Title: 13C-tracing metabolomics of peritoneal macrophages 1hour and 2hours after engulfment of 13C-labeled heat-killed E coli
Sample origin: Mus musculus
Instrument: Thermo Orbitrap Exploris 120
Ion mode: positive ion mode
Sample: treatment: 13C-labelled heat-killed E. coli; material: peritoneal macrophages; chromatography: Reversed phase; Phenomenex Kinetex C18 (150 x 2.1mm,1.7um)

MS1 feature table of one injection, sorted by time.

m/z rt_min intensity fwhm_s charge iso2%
118.016 3.76 2.7e5 4 - -
172.991 3.76 2.5e5 2 - -
67.996 3.76 2.3e5 2 - -
407.346 3.76 1.9e5 5 - -
197.992 3.76 1.6e5 2 - -
100.932 3.76 1.5e5 5 - -
84.081 3.77 1.0e6 5 - -
142.962 3.77 7.6e5 6 - -
142.959 3.77 6.1e5 6 - -
129.536 3.77 5.4e5 3 - -
125.530 3.77 5.3e5 5 - -
131.022 3.77 4.5e5 3 - -
119.515 3.77 4.0e5 2 - -
96.515 3.77 3.4e5 3 - -
120.037 3.77 2.5e5 3 - -
131.033 3.77 2.2e5 2 - -
193.006 3.77 2.2e5 4 - -
179.991 3.77 1.6e5 3 - -
153.959 3.77 1.6e5 3 - -
108.524 3.77 1.5e5 2 - -
178.991 3.77 1.1e6 6 - -
87.004 3.77 9.0e5 19 - -
172.006 3.77 5.4e5 12 - -
137.038 3.77 5.2e5 5 - -
125.964 3.77 5.0e5 4 - -
97.969 3.77 5.0e5 4 - -
154.475 3.77 5.0e5 3 - -
149.988 3.77 4.8e5 2 - -
213.946 3.77 4.8e5 2 - -
157.974 3.77 4.2e5 4 - -
155.987 3.77 3.9e5 7 - -
196.994 3.77 3.1e5 3 - -
399.764 3.77 3.0e5 3 - -
246.863 3.77 2.9e5 6 - -
161.995 3.77 2.8e5 4 - -
161.494 3.77 2.3e5 4 - -
234.459 3.77 2.2e5 4 - -
160.970 3.77 2.0e5 5 - -
119.957 3.77 1.9e5 2 - -
197.001 3.77 1.8e5 14 - -
237.020 3.77 1.7e5 2 - -
181.978 3.77 1.2e5 4 - -
155.991 3.78 1.1e6 10 - -
196.017 3.78 9.6e5 8 - -
83.060 3.78 7.7e5 1 - -
155.975 3.78 3.5e5 2 - -
310.162 3.78 3.5e5 4 - -
107.020 3.78 3.4e5 11 - -
247.468 3.78 2.2e5 3 - -
127.972 3.78 1.9e5 4 - -
120.013 3.78 1.3e5 2 - -
99.011 3.78 1.0e6 16 - -
109.524 3.78 1.0e6 10 - -
131.035 3.78 7.8e5 3 - -
105.016 3.78 5.3e5 5 - -
181.996 3.78 5.2e5 3 - -
197.037 3.78 4.7e5 8 - -
111.985 3.78 3.8e5 9 - -
98.015 3.78 3.7e5 5 - -
142.967 3.78 3.5e5 5 - -
122.964 3.78 3.4e5 4 - -
166.954 3.78 2.9e5 4 - -
150.996 3.78 2.6e5 4 - -
129.525 3.78 2.4e5 5 - -
156.011 3.78 2.4e5 3 - -
193.999 3.78 1.2e5 2 - -
182.991 3.79 4.1e5 6 - -
98.016 3.79 4.0e5 2 - -
117.024 3.79 3.7e5 2 - -
139.041 3.79 3.6e5 6 - -
303.904 3.79 1.8e5 4 - -
184.989 3.79 1.7e5 9 - -
151.980 3.79 1.2e5 2 - -
119.536 3.79 9.9e5 14 - -
108.023 3.79 8.9e5 5 - -
524.371 3.79 4.0e5 4 - -
105.516 3.79 1.4e5 3 - -
119.528 3.79 3.2e5 4 - -
202.509 3.79 2.6e5 3 - -
320.884 3.79 2.6e5 6 - -
170.961 3.79 2.3e5 7 - -
179.986 3.79 2.3e5 5 - -
117.026 3.79 2.0e5 4 - -
481.982 3.80 6.7e5 2 - -
168.484 3.80 4.2e5 6 - -
486.961 3.80 3.2e5 4 - -
129.979 3.80 2.7e5 15 - -
119.086 3.80 1.6e5 2 - -
346.009 3.80 9.5e5 4 - -
77.001 3.80 1.9e5 2 - -
318.887 3.81 8.1e5 10 - -
114.964 3.81 6.3e5 15 - -
89.011 3.81 4.5e5 7 - -
213.983 3.81 4.4e5 4 - -
294.863 3.81 1.6e5 2 - -
174.953 3.81 1.0e6 8 - -
90.005 3.81 7.0e5 12 - -
131.035 3.81 5.1e5 2 - -
164.994 3.81 2.0e5 2 - -
396.903 3.82 4.7e5 8 - -
119.029 3.82 3.8e5 3 - -
137.987 3.82 3.5e5 10 - -
206.020 3.82 2.6e5 3 - -
199.975 3.82 2.5e5 2 - -
789.469 3.82 4.5e5 2 - -
107.518 3.82 3.7e5 3 - -
277.860 3.82 2.4e5 9 - -
181.993 3.82 2.3e5 8 - -
252.973 3.82 2.3e5 4 - -
149.940 3.82 1.5e5 3 - -
259.894 3.83 3.0e5 5 - -
96.961 3.83 2.4e5 6 - -
250.972 3.83 1.7e5 3 - -
114.967 3.83 6.1e5 11 - -
133.975 3.83 2.5e5 11 - -
280.915 3.83 1.9e5 4 - -
295.871 3.83 1.9e5 9 - -
146.961 3.83 1.5e5 4 - -
241.884 3.83 4.5e5 5 - -
131.035 3.83 4.5e5 2 - -
247.943 3.83 2.0e5 11 - -
176.013 3.83 1.8e5 11 - -
119.025 3.84 2.1e5 1 - -
99.515 3.84 1.8e5 3 - -
119.029 3.85 4.9e5 2 - -
329.919 3.85 2.2e5 5 - -
288.893 3.85 2.1e5 4 - -
404.236 3.85 1.5e5 2 - -
160.971 3.85 1.3e5 3 - -
115.964 3.85 1.2e6 1 - -
69.994 3.85 1.9e5 5 - -
101.012 3.86 2.9e5 2 - -
145.954 3.86 1.6e5 2 - -
158.003 3.86 8.3e5 23 - -
131.035 3.87 5.4e5 1 - -
174.021 3.87 1.3e5 8 - -
150.996 3.87 1.3e5 5 - -
154.986 3.87 2.0e5 5 - -
89.003 3.87 1.9e5 4 - -
77.001 3.88 1.4e5 7 - -
252.973 3.88 9.5e4 2 - -
354.932 3.88 1.6e5 7 - -
191.001 3.88 1.5e5 5 - -
131.023 3.88 1.5e5 3 - -
168.999 3.88 1.4e5 7 - -
156.011 3.88 1.2e5 5 - -
154.994 3.88 3.0e5 5 - -
182.990 3.88 2.9e5 3 - -
848.094 3.88 2.0e5 3 - -
283.911 3.88 1.2e5 7 - -
199.029 3.89 1.8e5 12 - -
101.012 3.89 1.3e5 3 - -
163.984 3.89 1.2e5 3 - -
83.536 3.89 1.5e5 1 - -
181.988 3.89 1.4e5 7 - -
98.016 3.90 2.3e5 4 - -
83.038 3.90 1.2e5 2 - -
312.943 3.90 8.8e4 1 - -
94.546 3.90 1.4e5 6 - -
119.029 3.91 4.1e5 5 - -
105.520 3.91 2.3e5 4 - -
303.904 3.91 1.5e5 2 - -
112.967 3.91 1.3e5 4 - -
76.039 3.91 1.2e5 6 - -
174.957 3.91 1.1e5 5 - -
132.975 3.91 1.1e5 3 - -
181.996 3.92 2.2e5 9 - -
133.033 3.92 1.1e5 2 - -
202.016 3.92 9.2e4 15 - -
486.961 3.92 9.0e4 4 - -
145.035 3.92 1.3e5 2 - -
117.025 3.92 1.1e5 6 - -
247.468 3.92 1.1e5 2 - -
138.980 3.92 9.8e4 3 - -
94.547 3.92 1.6e5 2 - -
187.957 3.92 1.1e5 13 - -
131.022 3.92 8.4e4 3 - -
172.991 3.92 7.8e4 7 - -
160.970 3.93 1.2e5 7 - -
182.990 3.93 1.6e5 2 - -
96.515 3.93 1.3e5 3 - -
127.972 3.93 1.1e5 3 - -
193.504 3.93 9.7e4 3 - -
67.996 3.94 1.6e5 7 - -
101.012 3.94 1.3e5 5 - -
175.012 3.94 1.1e5 5 - -
98.008 3.94 6.9e4 2 - -
386.874 3.94 6.5e4 3 - -
70.013 3.94 1.8e5 8 - -
154.986 3.94 1.6e5 7 - -
112.024 3.94 1.4e5 3 - -
154.475 3.94 8.2e4 8 - -
173.958 3.95 9.7e4 3 - -
187.983 3.95 5.5e4 3 - -
78.999 3.95 1.7e5 5 - -
296.860 3.95 1.1e5 7 - -
83.536 3.95 1.1e5 4 - -
163.984 3.95 9.7e4 4 - -
83.038 3.96 1.1e5 13 - -
143.981 3.96 1.1e5 5 - -
82.022 3.96 1.0e5 8 - -
92.522 3.96 9.8e4 3 - -
100.932 3.96 8.7e4 1 - -
98.984 3.96 7.2e4 1 - -
193.999 3.96 5.5e4 5 - -
154.994 3.96 1.8e5 4 - -
182.990 3.96 1.5e5 1 - -
136.463 3.96 8.4e4 5 - -
114.022 3.96 6.7e4 4 - -
141.962 3.96 6.6e4 3 - -
138.480 3.97 2.0e5 2 - -
408.788 3.97 1.0e5 2 - -
133.530 3.97 8.3e4 4 - -
166.983 3.97 7.1e4 2 - -
278.897 3.97 8.7e4 12 - -
121.966 3.97 7.5e4 7 - -
135.970 3.97 7.5e4 11 - -
140.962 3.97 6.7e4 2 - -
156.976 3.97 3.6e5 7 - -
127.967 3.97 9.0e4 8 - -
148.019 3.97 7.7e4 5 - -
373.887 3.97 7.5e4 3 - -
215.980 3.97 6.4e4 6 - -
381.801 3.97 5.8e4 2 - -
317.900 3.97 5.8e4 1 - -
98.016 3.98 2.1e5 7 - -
138.495 3.98 9.8e4 5 - -
154.486 3.98 7.5e4 4 - -
190.967 3.98 6.4e4 2 - -
175.977 3.98 6.1e4 2 - -
193.989 3.98 5.5e4 2 - -
81.521 3.98 1.1e6 7 - -
219.019 3.98 2.2e5 12 - -
217.003 3.98 1.3e5 12 - -
173.001 3.98 1.2e5 11 - -
170.961 3.98 1.1e5 9 - -
174.957 3.98 1.1e5 5 - -
173.959 3.98 8.2e4 4 - -
163.965 3.98 5.6e4 1 - -
128.951 3.99 1.0e6 4 - -
149.956 3.99 2.9e5 8 - -
220.443 3.99 1.5e5 4 - -
158.965 3.99 1.3e5 3 - -
72.937 3.99 1.1e5 2 - -
132.975 3.99 1.0e5 8 - -
709.935 3.99 1.0e5 4 - -
69.494 3.99 8.3e4 4 - -
145.930 3.99 7.9e4 8 - -
121.023 3.99 7.2e4 4 - -
248.902 3.99 7.0e4 8 - -
313.929 3.99 5.7e4 2 - -
167.982 3.99 1.2e5 9 - -
710.078 3.99 1.2e5 3 - -
224.992 3.99 1.1e5 2 - -
72.937 3.99 1.1e5 8 - -
172.995 3.99 1.1e5 5 - -
150.014 3.99 9.9e4 6 - -
113.518 3.99 7.5e4 4 - -
163.491 3.99 6.8e4 11 - -
180.460 3.99 5.5e4 2 - -
118.016 3.99 4.5e4 2 - -
146.961 4.00 2.7e5 17 - -
155.003 4.00 2.1e5 13 - -
182.980 4.00 1.2e5 5 - -
185.984 4.00 9.8e4 5 - -
297.917 4.00 9.0e4 6 - -
148.472 4.00 8.1e4 4 - -
127.457 4.00 5.2e4 2 - -
201.973 4.00 4.7e4 2 - -
147.971 4.00 8.2e5 6 - -
89.003 4.00 9.4e4 3 - -
134.477 4.00 9.2e4 3 - -
155.978 4.00 5.9e4 2 - -
213.436 4.00 5.4e4 2 - -
227.983 4.01 6.2e5 13 1 -
299.913 4.01 5.1e5 16 - -
217.998 4.01 3.6e5 14 - -
119.029 4.01 3.1e5 9 - -
258.886 4.01 2.1e5 9 - -
363.790 4.01 1.2e5 6 - -
199.013 4.01 1.0e5 8 - -
145.954 4.01 7.3e4 12 - -
130.979 4.01 6.0e4 4 - -
145.035 4.01 9.9e4 13 - -
117.538 4.01 9.5e4 4 - -
119.523 4.01 8.3e4 3 - -
271.895 4.01 6.3e4 4 - -
108.015 4.01 4.6e4 4 - -
318.792 4.01 6.6e4 5 - -
174.128 4.01 6.3e4 1 - -
305.894 4.01 5.6e4 13 - -
110.519 4.02 1.1e6 4 - -
303.884 4.02 3.4e5 11 - -
242.035 4.02 3.1e5 11 - -
250.973 4.02 8.3e4 7 - -
100.932 4.02 7.4e4 5 - -
249.939 4.02 5.9e4 18 - -
294.863 4.02 3.1e5 14 - -
170.469 4.02 1.8e5 4 - -
104.031 4.02 1.4e5 1 - -
128.971 4.02 8.1e4 6 - -
153.993 4.02 7.4e4 7 - -
308.887 4.02 7.4e4 6 - -
131.022 4.02 7.3e4 4 - -
137.038 4.02 6.8e4 5 - -
114.961 4.02 6.8e4 14 - -
293.855 4.02 5.3e4 2 - -
281.876 4.02 5.2e4 2 - -
206.434 4.02 5.0e4 4 - -
235.960 4.02 4.6e4 3 - -
111.522 4.03 1.2e6 2 - -
148.977 4.03 7.7e5 18 - -
156.966 4.03 7.3e5 14 - -
197.993 4.03 2.4e5 13 - -
236.939 4.03 1.7e5 10 - -
190.004 4.03 1.5e5 3 - -
154.994 4.03 1.4e5 5 - -
117.935 4.03 1.4e5 4 - -
146.973 4.03 1.3e5 12 - -
182.990 4.03 1.3e5 5 - -
302.896 4.03 1.3e5 15 - -
177.975 4.03 8.9e4 2 - -
318.907 4.03 8.6e4 15 - -
133.927 4.03 8.4e4 10 - -
78.501 4.03 7.6e4 3 - -
218.982 4.03 5.8e4 5 - -
147.971 4.03 8.6e5 7 - -
204.967 4.03 5.8e5 14 - -
174.977 4.03 1.6e5 8 - -
306.892 4.03 1.6e5 12 - -
214.004 4.03 1.1e5 16 - -
132.004 4.03 6.3e4 7 - -
373.887 4.03 5.9e4 3 - -
148.472 4.03 5.8e4 3 - -
133.530 4.03 5.7e4 5 - -
94.045 4.04 8.3e5 12 - -
96.961 4.04 2.1e5 3 - -
131.035 4.04 1.7e5 4 - -
132.978 4.04 8.8e4 14 - -
163.940 4.04 7.7e4 7 - -
238.928 4.04 7.6e4 3 - -
157.976 4.04 7.1e4 6 - -
224.992 4.04 6.7e4 12 - -
184.961 4.04 3.0e5 13 - -
426.798 4.04 8.3e4 10 - -
97.992 4.04 5.3e4 4 - -
143.959 4.05 1.5e5 3 - -
120.026 4.05 1.1e5 2 - -
127.457 4.05 5.6e4 3 - -
100.112 4.05 5.5e4 2 - -
202.011 4.05 1.0e5 2 - -
91.009 4.05 1.0e5 4 - -
160.960 4.05 6.2e4 2 - -
139.982 4.05 5.5e4 3 - -
135.945 4.05 4.8e4 4 - -
154.986 4.06 1.2e5 6 - -
125.536 4.06 8.1e4 8 - -
481.725 4.06 7.4e4 12 - -
174.128 4.06 5.2e4 2 - -
114.972 4.06 2.0e5 8 - -
143.959 4.06 1.5e5 2 - -
274.901 4.06 1.1e5 12 - -
138.495 4.06 8.5e4 5 - -
69.494 4.06 7.5e4 5 - -
480.718 4.06 7.2e4 3 - -
173.957 4.06 4.9e4 2 - -
111.522 4.06 9.6e5 7 - -
304.892 4.06 9.6e5 20 - -
276.897 4.06 6.7e5 19 - -
154.986 4.06 1.0e5 12 - -
74.060 4.06 8.9e4 7 - -
290.913 4.06 7.6e4 2 - -
170.985 4.06 7.4e4 5 - -
115.979 4.06 5.9e4 5 - -
134.477 4.06 5.3e4 6 - -
472.804 4.06 5.2e4 6 - -
386.874 4.06 5.1e4 2 - -
494.812 4.06 5.0e4 2 - -
130.967 4.07 1.0e6 16 - -
404.816 4.07 2.4e5 18 - -
126.956 4.07 1.0e5 8 - -
185.984 4.07 9.1e4 2 - -
69.495 4.07 8.3e4 4 - -
175.977 4.07 7.1e4 10 - -
221.994 4.07 6.0e4 2 - -
148.472 4.07 5.5e4 4 - -
228.986 4.07 5.0e4 3 - -
280.916 4.07 4.6e4 3 - -
275.889 4.07 1.6e5 9 - -
313.929 4.07 6.8e4 8 - -
136.463 4.07 5.5e4 4 - -
184.986 4.08 1.3e6 1 - -
128.951 4.08 1.1e6 13 - -
89.011 4.08 1.8e5 9 - -
133.975 4.08 1.4e5 5 - -
182.991 4.08 1.3e5 5 - -
449.814 4.08 1.3e5 8 - -
355.876 4.08 9.4e4 6 - -
154.979 4.08 9.3e4 2 - -
120.037 4.08 8.5e4 8 - -
